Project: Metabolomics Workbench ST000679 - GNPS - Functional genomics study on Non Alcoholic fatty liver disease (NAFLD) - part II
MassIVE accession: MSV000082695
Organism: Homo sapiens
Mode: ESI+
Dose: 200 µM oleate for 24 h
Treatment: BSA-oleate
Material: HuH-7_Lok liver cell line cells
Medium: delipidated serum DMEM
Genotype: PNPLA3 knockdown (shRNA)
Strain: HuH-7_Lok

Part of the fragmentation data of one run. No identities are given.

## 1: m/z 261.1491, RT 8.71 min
MAIN PEAKS (over 20%): m/z 98.9764	159.0327	244.1188	141.0038	201.0568	140.0002	99.9811
OTHER PEAKS (up to 20%): m/z 160.0080	160.0396	159.0092	158.9879	201.0235	178.0641	160.0338

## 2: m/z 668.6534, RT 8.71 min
MAIN PEAKS (over 20%): m/z 668.6465	633.5724	650.6418
OTHER PEAKS (up to 20%): m/z 369.3363	339.2892	341.3025	367.3180	651.5850	340.2915	368.3256	632.6305	264.2682	342.3086	300.2923

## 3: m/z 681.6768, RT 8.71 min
MAIN PEAKS (over 20%): m/z 646.5858	664.4557
OTHER PEAKS (up to 20%): m/z 382.3380	608.3941	339.2910	381.3339	340.2917	664.5953	552.3330	496.2662	618.6157	368.3250	354.3083	636.6301

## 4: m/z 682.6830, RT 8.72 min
MAIN PEAKS (over 20%): m/z 647.5858	665.4614	665.5886
OTHER PEAKS (up to 20%): m/z 609.3950	493.4225	619.6180	382.3420	383.3302	340.2943	465.3893	341.2974	339.2903	381.3340	521.4554

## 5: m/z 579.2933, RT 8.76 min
MAIN PEAKS (over 20%): m/z 301.1400
OTHER PEAKS (up to 20%): m/z 579.2899

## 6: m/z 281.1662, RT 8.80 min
MAIN PEAKS (over 20%): m/z 151.0280	150.0260	149.0227	281.1627
OTHER PEAKS (up to 20%): m/z 207.0927	206.0908	123.0345	121.0263	122.0332	205.0872

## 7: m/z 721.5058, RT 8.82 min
MAIN PEAKS (over 20%): m/z 721.5057
OTHER PEAKS (up to 20%): m/z 686.6032	59.0628	630.5431	421.3344	396.3223	422.3386	424.3513	395.3141	658.6418	704.6129	606.5452	704.6463	602.5110

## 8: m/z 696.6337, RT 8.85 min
MAIN PEAKS (over 20%): m/z 661.5998
OTHER PEAKS (up to 20%): m/z 396.3534	679.6141	340.2908	397.3589	339.2892	633.6286	368.3234	581.5369	341.2954	651.6579	369.3304	425.3758	367.3197

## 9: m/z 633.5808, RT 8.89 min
MAIN PEAKS (over 20%): m/z 264.2686	265.2721	615.6265
OTHER PEAKS (up to 20%): m/z 282.2798	283.2823	603.6263	252.2696	253.2720	369.3911	631.6105	368.3901

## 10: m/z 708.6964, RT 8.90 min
MAIN PEAKS (over 20%): m/z 409.3317	708.6870	603.5345	59.0633
OTHER PEAKS (up to 20%): m/z 381.2998	632.6345	437.3599	631.5652	691.5856	265.2538	575.5052	264.2674

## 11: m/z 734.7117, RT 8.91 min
MAIN PEAKS (over 20%): m/z 734.7131
OTHER PEAKS (up to 20%): m/z 184.0727	59.0633	633.6349	463.3771	491.4077	658.6493	699.6201	519.4400	547.4794	615.6302	717.6014	547.4531	717.6406

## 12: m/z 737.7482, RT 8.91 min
MAIN PEAKS (over 20%): m/z 737.7498	88.1134	632.6360
OTHER PEAKS (up to 20%): m/z 650.6425	264.2677	720.5138	614.6323	735.4216	702.5892	432.2850

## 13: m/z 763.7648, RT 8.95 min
MAIN PEAKS (over 20%): m/z 763.7586	59.0627	88.1119	184.0730	658.6465
OTHER PEAKS (up to 20%): m/z 676.6749	761.2205	578.5123	703.5486	728.6368	746.7043

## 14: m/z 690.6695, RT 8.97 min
MAIN PEAKS (over 20%): m/z 672.6630	690.6730
OTHER PEAKS (up to 20%): m/z 278.2841	306.3177	654.6520	575.5099	296.2917	655.5627	673.5698	324.3275	408.3780	549.4950	407.3704	413.2661

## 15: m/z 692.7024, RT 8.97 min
MAIN PEAKS (over 20%): m/z 692.7000	414.2704
OTHER PEAKS (up to 20%): m/z 413.2680	577.5197	657.5801	674.6671	59.0624	301.1409	369.3361	302.1432	341.3004	675.5875	634.6425	391.3207

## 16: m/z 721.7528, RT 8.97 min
MAIN PEAKS (over 20%): m/z 686.6165	422.3711	339.2896	340.2925
OTHER PEAKS (up to 20%): m/z 421.3678	704.6263	450.4005	397.2742	311.2573	449.3997	312.2615	88.1127

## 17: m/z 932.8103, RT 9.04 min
MAIN PEAKS (over 20%): m/z 932.8069
OTHER PEAKS (up to 20%): m/z 874.7233	603.5356	88.1125	615.5021	897.7661	633.5021	184.0740	915.7261	604.5297	881.7325	587.4855	632.5654	59.0625

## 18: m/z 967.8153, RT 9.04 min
MAIN PEAKS (over 20%): m/z 967.8157
OTHER PEAKS (up to 20%): m/z 184.0734	685.5609	688.6331	950.7497	932.7933	713.5447	964.7009	689.5557	949.7827	689.6145	604.5408	301.1496	683.5324

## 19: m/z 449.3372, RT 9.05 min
MAIN PEAKS (over 20%): m/z 449.3395	59.0632

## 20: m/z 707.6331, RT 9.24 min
MAIN PEAKS (over 20%): m/z 707.6240	689.6863
OTHER PEAKS (up to 20%): m/z 425.3776	640.6263	321.3355	184.0714	429.2409	322.3387	407.3759	671.6581	384.3389	407.3573	135.1157	360.3547

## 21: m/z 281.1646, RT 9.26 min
MAIN PEAKS (over 20%): m/z 151.0282	150.0265	149.0232	281.1646
OTHER PEAKS (up to 20%): m/z 207.0920	206.0915	122.0321	121.0294	205.0896	123.0345

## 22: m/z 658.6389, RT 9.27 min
MAIN PEAKS (over 20%): m/z 640.6281	658.6443
OTHER PEAKS (up to 20%): m/z 360.3520

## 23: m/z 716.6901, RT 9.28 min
MAIN PEAKS (over 20%): m/z 716.6797	575.5021
OTHER PEAKS (up to 20%): m/z 699.5845	59.0628	601.4974	369.3467	609.2454	601.5424	339.2829	184.0719	417.3285

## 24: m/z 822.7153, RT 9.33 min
MAIN PEAKS (over 20%): m/z 822.7242
OTHER PEAKS (up to 20%): m/z 577.5182	549.4847	578.5180	805.6556	523.4594	551.4979	575.5137	523.4329	519.4262	521.4438	550.4834	547.4749	563.4958

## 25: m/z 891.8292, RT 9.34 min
MAIN PEAKS (over 20%): m/z 856.7455	604.5378	574.4910	592.5000	603.5353
OTHER PEAKS (up to 20%): m/z 573.4880	578.5212	591.4975	576.5058	838.7357	602.5215	618.5200	577.5166	874.7530

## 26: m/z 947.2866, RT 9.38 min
MAIN PEAKS (over 20%): m/z 947.2859
OTHER PEAKS (up to 20%): m/z 59.0632	911.8427	647.5276	888.7081	88.1120	944.7557	603.5461	640.4969	929.8115	883.8026	311.2848

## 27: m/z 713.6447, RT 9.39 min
MAIN PEAKS (over 20%): m/z 713.6443
OTHER PEAKS (up to 20%): m/z 468.4120	496.4444	467.4055	495.4396	440.3825	439.3743	678.6365	453.4136	524.4634	510.4631	524.4892	482.4219	711.3599

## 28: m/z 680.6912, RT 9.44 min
MAIN PEAKS (over 20%): m/z 680.6897	663.4512	662.6758	607.3852
OTHER PEAKS (up to 20%): m/z 551.3271	495.2624	439.2044	284.2919	396.4185	312.3217	369.3491	368.3837	294.3161	644.6783

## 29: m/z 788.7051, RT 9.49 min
MAIN PEAKS (over 20%): m/z 519.4406	517.4241	545.4564	547.4713
OTHER PEAKS (up to 20%): m/z 521.4553	573.4874	770.7393	489.3925	465.3928	771.6446	491.4094	571.4731	184.0727	493.4249

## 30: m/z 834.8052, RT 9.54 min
MAIN PEAKS (over 20%): m/z 549.4857	575.5005	535.4887	817.7409	88.1132	521.4547
OTHER PEAKS (up to 20%): m/z 547.4667	534.4886	603.5276	577.5163	817.6806	551.4980	563.4677	589.4790

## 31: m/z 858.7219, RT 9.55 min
MAIN PEAKS (over 20%): m/z 858.7339
OTHER PEAKS (up to 20%): m/z 573.4847	549.4850	841.7005	577.5176	547.4726	545.4525	575.4992	589.4810	823.6972	559.4387	604.5388	88.1134	823.6633

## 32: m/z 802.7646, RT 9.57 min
MAIN PEAKS (over 20%): m/z 802.7551	784.7558	520.5095	522.5250
OTHER PEAKS (up to 20%): m/z 538.5200	540.5352	533.4545	531.4402	547.4681	505.4243	559.4696	785.6694	502.4970	284.2950

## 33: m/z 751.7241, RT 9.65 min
MAIN PEAKS (over 20%): m/z 716.6629	452.4178
OTHER PEAKS (up to 20%): m/z 339.2893	451.4139	340.2931	734.6721	715.6572

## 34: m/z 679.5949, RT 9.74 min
MAIN PEAKS (over 20%): m/z 679.6016
OTHER PEAKS (up to 20%): m/z 661.5895	397.3466	379.3363	661.6906	662.4503	410.3905	511.2370	662.5939	207.2096	370.3556	173.1315	219.2118	369.3525

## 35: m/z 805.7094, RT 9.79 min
MAIN PEAKS (over 20%): m/z 523.5268	787.7716	522.5229	541.5378	534.4591	540.5348	536.4743
OTHER PEAKS (up to 20%): m/z 562.4908	548.4760	533.4548	506.4284	508.4442	576.5064	535.4697

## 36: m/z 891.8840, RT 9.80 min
MAIN PEAKS (over 20%): m/z 891.8816
OTHER PEAKS (up to 20%): m/z 88.1131	804.7773	578.5194	547.4680	604.5396	592.5056	577.5157	621.4839	874.7416	591.5012	622.4916	603.5296	522.5274

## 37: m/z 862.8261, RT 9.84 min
MAIN PEAKS (over 20%): m/z 577.5185	549.4873	88.1135	603.5338	575.5033
OTHER PEAKS (up to 20%): m/z 845.7438	563.4634	589.4841	563.5175	313.2727	339.2894	571.4734	562.5163

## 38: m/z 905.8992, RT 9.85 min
MAIN PEAKS (over 20%): m/z 905.8960	823.6693	560.4739	604.5357	603.5320	606.5281	559.4684
OTHER PEAKS (up to 20%): m/z 636.5051	847.6798	605.5387	888.7601	650.5157	888.7084	88.1137

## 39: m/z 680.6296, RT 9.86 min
MAIN PEAKS (over 20%): m/z 663.4523	680.6339	607.3859	551.3275	495.2656
OTHER PEAKS (up to 20%): m/z 409.3842	259.2412	439.1989	327.3036	271.2423	285.2607	149.1324	663.6082

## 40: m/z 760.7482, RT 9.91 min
MAIN PEAKS (over 20%): m/z 742.7388	184.0731	376.3929	760.7567
OTHER PEAKS (up to 20%): m/z 724.7344	374.3795	712.7366	394.4017	364.3912

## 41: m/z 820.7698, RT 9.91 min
MAIN PEAKS (over 20%): m/z 549.4780	548.4753	577.5098	521.4494	520.4447	576.5065	547.4715	522.4598	523.4626	575.4987	803.7045
OTHER PEAKS (up to 20%): m/z 605.5410	603.5268	519.4412

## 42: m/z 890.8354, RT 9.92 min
MAIN PEAKS (over 20%): m/z 577.5136	605.5406	603.5331	604.5380	591.4961	579.5233	576.5009	578.5200	873.7434	575.5008	88.1131
OTHER PEAKS (up to 20%): m/z 617.5105	102.1291	855.7335

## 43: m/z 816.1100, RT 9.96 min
MAIN PEAKS (over 20%): m/z 547.4675	516.5117
OTHER PEAKS (up to 20%): m/z 545.4520	543.4419	549.4885	573.4866	519.4426	184.0721	798.7705	250.2532	814.0974	233.1900	799.6721	517.4329

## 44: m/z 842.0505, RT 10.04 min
MAIN PEAKS (over 20%): m/z 573.4844	575.4984	825.6938
OTHER PEAKS (up to 20%): m/z 519.4326	543.4406	233.1914	88.1133	837.7247	587.5098	553.5051	545.4293	807.6721	603.5479	602.5255

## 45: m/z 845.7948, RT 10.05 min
MAIN PEAKS (over 20%): m/z 576.5017	575.4983	574.4868	546.4564	573.4843	545.4531	522.4573	828.7119	521.4543
OTHER PEAKS (up to 20%): m/z 604.5347	548.4732	550.4886	602.5190	547.4686

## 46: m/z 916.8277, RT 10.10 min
MAIN PEAKS (over 20%): m/z 916.8243	88.1134	603.5335
OTHER PEAKS (up to 20%): m/z 577.5184	617.5107	899.7682	629.5493	631.5656	605.5427	643.5304	575.5066	604.5339	102.1285	601.5147

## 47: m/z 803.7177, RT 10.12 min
MAIN PEAKS (over 20%): m/z 803.7072	549.4834	521.4528
OTHER PEAKS (up to 20%): m/z 575.5019	547.4718	577.5205	603.5276	523.4673	785.7090	785.6880	313.2774	519.4732

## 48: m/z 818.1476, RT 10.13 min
MAIN PEAKS (over 20%): m/z 549.4890	547.4717	519.4392
OTHER PEAKS (up to 20%): m/z 545.4556	573.4847	521.4527	575.4992	603.5192	237.2183	551.5096	800.7789	547.5130	551.4837	801.6831

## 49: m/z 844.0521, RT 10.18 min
MAIN PEAKS (over 20%): m/z 575.5020	573.4849	545.4542
OTHER PEAKS (up to 20%): m/z 577.5147	547.4686	521.4561	571.4722	603.5369	549.4856	827.6988	601.5184	339.2881	827.7336	544.5477

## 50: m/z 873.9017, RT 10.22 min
MAIN PEAKS (over 20%): m/z 576.5020	602.5182	574.4873	575.4989	573.4841	856.7427	601.5153	604.5338	603.5319	548.4734
OTHER PEAKS (up to 20%): m/z 550.4893	339.2886	600.5047	838.7338

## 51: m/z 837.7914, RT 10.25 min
MAIN PEAKS (over 20%): m/z 537.4733	565.5070	564.4989	566.5101	538.4811	551.4870	563.4941	536.4711	578.5083	577.5056	552.4972	550.4913	579.5236	592.5282

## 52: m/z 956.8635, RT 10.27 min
MAIN PEAKS (over 20%): m/z 956.8569	102.1284
OTHER PEAKS (up to 20%): m/z 88.1133	953.7318	60.0841	674.5071

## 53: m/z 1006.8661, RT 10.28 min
MAIN PEAKS (over 20%): m/z 1006.8690
OTHER PEAKS (up to 20%): m/z 102.1287	617.5380	989.8997	617.5666	576.4983	88.1132	615.5139	689.6182	628.5292	605.5347	603.5280	848.7546	717.6721

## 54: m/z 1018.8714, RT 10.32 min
MAIN PEAKS (over 20%): m/z 1018.8754	1001.7053
OTHER PEAKS (up to 20%): m/z 88.1121	549.4705	983.8986	576.4996	550.5020	627.5276	701.6363	958.7798	549.4998	677.4268	550.4746	577.5087

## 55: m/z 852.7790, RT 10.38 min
MAIN PEAKS (over 20%): m/z 852.7798
OTHER PEAKS (up to 20%): m/z 579.5192	552.4963	578.5129	580.5247	551.4911	553.4979	581.5306	577.5071	550.4888	606.5430	576.5072	607.5500	605.5436

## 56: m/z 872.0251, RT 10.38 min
MAIN PEAKS (over 20%): m/z 603.5292	573.4874	549.4855
OTHER PEAKS (up to 20%): m/z 601.5121	575.5022	599.4996	855.7376	577.5161	602.5284	548.4764	339.2849	854.7361	869.9415	551.4929

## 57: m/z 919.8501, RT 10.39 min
MAIN PEAKS (over 20%): m/z 919.8440	614.8935	613.8878
OTHER PEAKS (up to 20%): m/z 88.1134	615.8948	606.5528	89.1166	603.5255	577.5112	575.4960	605.5482	612.8839

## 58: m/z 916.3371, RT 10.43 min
MAIN PEAKS (over 20%): m/z 916.3385	611.8793	612.8862
OTHER PEAKS (up to 20%): m/z 613.8898	610.8723	614.8892	59.0630	633.6368	591.5244

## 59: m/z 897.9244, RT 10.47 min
MAIN PEAKS (over 20%): m/z 575.5059	627.5444	629.5493	603.5289	598.5726	628.5429	599.5021	574.4940	880.7828	629.5293	615.5315	573.4644	550.4708	552.5137

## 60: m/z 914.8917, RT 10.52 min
MAIN PEAKS (over 20%): m/z 615.5309	603.5319	589.5160	897.7878	629.5472
OTHER PEAKS (up to 20%): m/z 617.5475	601.5164	591.5312	577.5161	641.5477	643.5626	563.5000	627.5317	879.7782

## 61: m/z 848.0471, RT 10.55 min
MAIN PEAKS (over 20%): m/z 549.4820	577.5179	576.5063	574.4844	603.5175	578.5262	551.5120	577.4904	575.4990	575.5207
OTHER PEAKS (up to 20%): m/z 577.5635	578.5114	549.4516	549.5240

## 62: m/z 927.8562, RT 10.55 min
MAIN PEAKS (over 20%): m/z 604.5347	603.5311	628.5347	627.5319	910.7899
OTHER PEAKS (up to 20%): m/z 339.2878	289.2517	340.2916	892.7796	271.2409	606.5504	290.2549	630.5526	602.5189

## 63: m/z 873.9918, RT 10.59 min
MAIN PEAKS (over 20%): m/z 603.5289	575.5043	591.5336	604.5402	573.4913	577.5164	574.4893	550.4716	551.4937
OTHER PEAKS (up to 20%): m/z 576.4877	604.5177	602.5134	600.5185	601.5185

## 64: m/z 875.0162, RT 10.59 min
MAIN PEAKS (over 20%): m/z 575.4997	603.5327	577.5132	601.5120
OTHER PEAKS (up to 20%): m/z 551.4984	605.5453	857.7580	549.4836	339.2895	313.2726	265.2501	573.4911

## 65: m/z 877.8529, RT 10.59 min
MAIN PEAKS (over 20%): m/z 578.5200	577.5166	604.5363	603.5328
OTHER PEAKS (up to 20%): m/z 606.5515	576.5063	860.7780	605.5504	575.5033	552.5057	265.2523	874.9951	551.5018	550.4893

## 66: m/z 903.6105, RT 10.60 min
MAIN PEAKS (over 20%): m/z 603.5313	604.5353	578.5204	886.7917
OTHER PEAKS (up to 20%): m/z 630.5530	606.5283	605.5532	577.5185	632.5684	265.2521	606.1497	629.5496	576.5067	339.2890

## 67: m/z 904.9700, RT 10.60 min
MAIN PEAKS (over 20%): m/z 605.5385	604.5359	603.5322	887.7963
OTHER PEAKS (up to 20%): m/z 578.5221	579.5252	631.5565	630.5536	577.5150	265.2527	266.2562	633.5707	901.9312	606.5530

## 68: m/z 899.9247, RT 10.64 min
MAIN PEAKS (over 20%): m/z 577.5191	601.5204	603.5337	576.5058	575.4994	627.5393	629.5521	882.7623	600.5062
OTHER PEAKS (up to 20%): m/z 628.5458	599.4882	630.5541	578.5259	289.2544

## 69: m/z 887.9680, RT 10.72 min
MAIN PEAKS (over 20%): m/z 605.5418	603.5281	604.5389	589.5174
OTHER PEAKS (up to 20%): m/z 577.5255	631.5527	564.5097	631.5812	615.5474	577.4998	601.5135	602.5339	580.5483	563.5049

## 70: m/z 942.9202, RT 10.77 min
MAIN PEAKS (over 20%): m/z 643.5652	925.8215	617.5498	591.5342	629.5501	655.5659	603.5345	615.5338
OTHER PEAKS (up to 20%): m/z 605.5493	631.5645	641.5488	669.5797	619.5638	907.8111

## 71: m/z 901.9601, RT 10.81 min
MAIN PEAKS (over 20%): m/z 603.5340	602.5193
OTHER PEAKS (up to 20%): m/z 604.5388	578.5200	601.5184	577.5172	884.7778	629.5446	630.5621	628.5461	339.2921	866.7766	576.4972	605.5544

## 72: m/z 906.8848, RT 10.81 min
MAIN PEAKS (over 20%): m/z 607.5530	606.5495	605.5406	604.5355	633.5704	578.5207	603.5327	579.5237	632.5670
OTHER PEAKS (up to 20%): m/z 889.8093	577.5158	631.5637	903.9419	635.5865

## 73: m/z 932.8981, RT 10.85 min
MAIN PEAKS (over 20%): m/z 633.5695	632.5660	605.5389	604.5358	631.5607	603.5328	915.8271	607.5549	606.5518	630.5524
OTHER PEAKS (up to 20%): m/z 659.5881	658.5835	578.5218	579.5245

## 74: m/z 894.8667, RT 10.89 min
MAIN PEAKS (over 20%): m/z 593.5427	595.5555	594.5519	592.5370	607.5561	606.5529	621.5707	620.5671	579.5245	578.5215	591.5328	605.5480
OTHER PEAKS (up to 20%): m/z 566.5181	567.5245

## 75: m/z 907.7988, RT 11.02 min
MAIN PEAKS (over 20%): m/z 606.5521	608.5670	605.5488	634.5837	607.5644	578.5215	633.5809	577.5180	580.5376
OTHER PEAKS (up to 20%): m/z 579.5331	662.6167	552.5050	890.8246	636.5991

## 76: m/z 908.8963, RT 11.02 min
MAIN PEAKS (over 20%): m/z 607.5571	606.5530	609.5715	608.5690	635.5878	634.5844	579.5261	578.5219	605.5495
OTHER PEAKS (up to 20%): m/z 580.5356	581.5405	577.5176	633.5803	663.6147

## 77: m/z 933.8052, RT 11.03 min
MAIN PEAKS (over 20%): m/z 634.5824	633.5792	606.5514	632.5679	604.5369	660.5988	605.5486	578.5215	603.5335	631.5644	577.5181	659.5961	916.8409	662.6154

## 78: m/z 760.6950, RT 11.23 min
MAIN PEAKS (over 20%): m/z 184.0729	369.3491
OTHER PEAKS (up to 20%): m/z 760.6878	383.3658	124.9996

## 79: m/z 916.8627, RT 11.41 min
MAIN PEAKS (over 20%): m/z 603.5324	575.5017	617.5455
OTHER PEAKS (up to 20%): m/z 629.5474	591.5286	647.6273	631.5600	589.5150	577.5075	899.7917	296.3297	324.3648

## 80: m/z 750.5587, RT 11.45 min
MAIN PEAKS (over 20%): m/z 750.5530
OTHER PEAKS (up to 20%): m/z 369.3538	371.3574	370.3525	88.1126	733.6834	363.3292	715.6605	287.2713	207.2182	733.4842	733.6467	162.1328	201.1666

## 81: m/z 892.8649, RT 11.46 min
MAIN PEAKS (over 20%): m/z 619.5991	593.5823	621.6137
OTHER PEAKS (up to 20%): m/z 647.6302	577.5136	591.5367	605.5428	549.4865	875.8245	592.5288	875.8586	604.5358	578.5208	565.5096

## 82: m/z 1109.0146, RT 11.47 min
MAIN PEAKS (over 20%): m/z 1109.0114
OTHER PEAKS (up to 20%): m/z 88.1134	1023.8763	1091.8588	1048.9120	717.6858	1072.8834	579.5390	689.6558	715.6548	715.6813	578.5150

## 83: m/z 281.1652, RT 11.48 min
MAIN PEAKS (over 20%): m/z 151.0280	150.0260	149.0221	281.1660
OTHER PEAKS (up to 20%): m/z 207.0915	206.0893	121.0279	122.0335	205.0858

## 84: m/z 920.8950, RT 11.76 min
MAIN PEAKS (over 20%): m/z 647.6310	621.6143
OTHER PEAKS (up to 20%): m/z 577.5231	903.8689	649.6520	621.5454	619.5803	675.6586	575.5067	649.5806	369.3483	633.5939	619.6240

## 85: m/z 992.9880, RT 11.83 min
MAIN PEAKS (over 20%): m/z 693.6650	719.6809	692.6622	578.5222	579.5248	718.6780	691.6539	577.5172
OTHER PEAKS (up to 20%): m/z 690.6483	717.6761	606.5526	607.5576	605.5516	975.9191

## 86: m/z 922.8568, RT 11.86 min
MAIN PEAKS (over 20%): m/z 623.5738	922.8547	649.5897
OTHER PEAKS (up to 20%): m/z 621.5605	367.3347	651.6070	369.3522

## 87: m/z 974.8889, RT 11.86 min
MAIN PEAKS (over 20%): m/z 974.8884	675.6069	649.5907
OTHER PEAKS (up to 20%): m/z 623.5718	647.5765	957.8715	621.5585	367.3318

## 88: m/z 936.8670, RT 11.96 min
MAIN PEAKS (over 20%): m/z 649.5863	637.5844
OTHER PEAKS (up to 20%): m/z 623.5748	663.6215	651.5939	367.3317	621.5583	369.3535	654.5504	635.5874

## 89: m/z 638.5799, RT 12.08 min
MAIN PEAKS (over 20%): m/z 603.5327	638.5762	339.2889
OTHER PEAKS (up to 20%): m/z 621.5466	621.3100	265.2491	565.2469	621.2887	509.1771	453.1320	301.1375

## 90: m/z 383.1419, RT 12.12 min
MAIN PEAKS (over 20%): m/z 301.1411	301.2881
OTHER PEAKS (up to 20%): m/z 313.2868	383.1462	189.1632	287.2735	175.1466	229.1934	271.2448	161.1324	149.1302	95.0868	133.1014	163.1482

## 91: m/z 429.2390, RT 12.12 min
MAIN PEAKS (over 20%): m/z 429.2408
OTHER PEAKS (up to 20%): m/z 88.1110	295.1940	102.1276	383.3197	383.3394	371.1844	59.0621	103.1298	371.1632	369.1356	324.9715	370.9995	165.0899
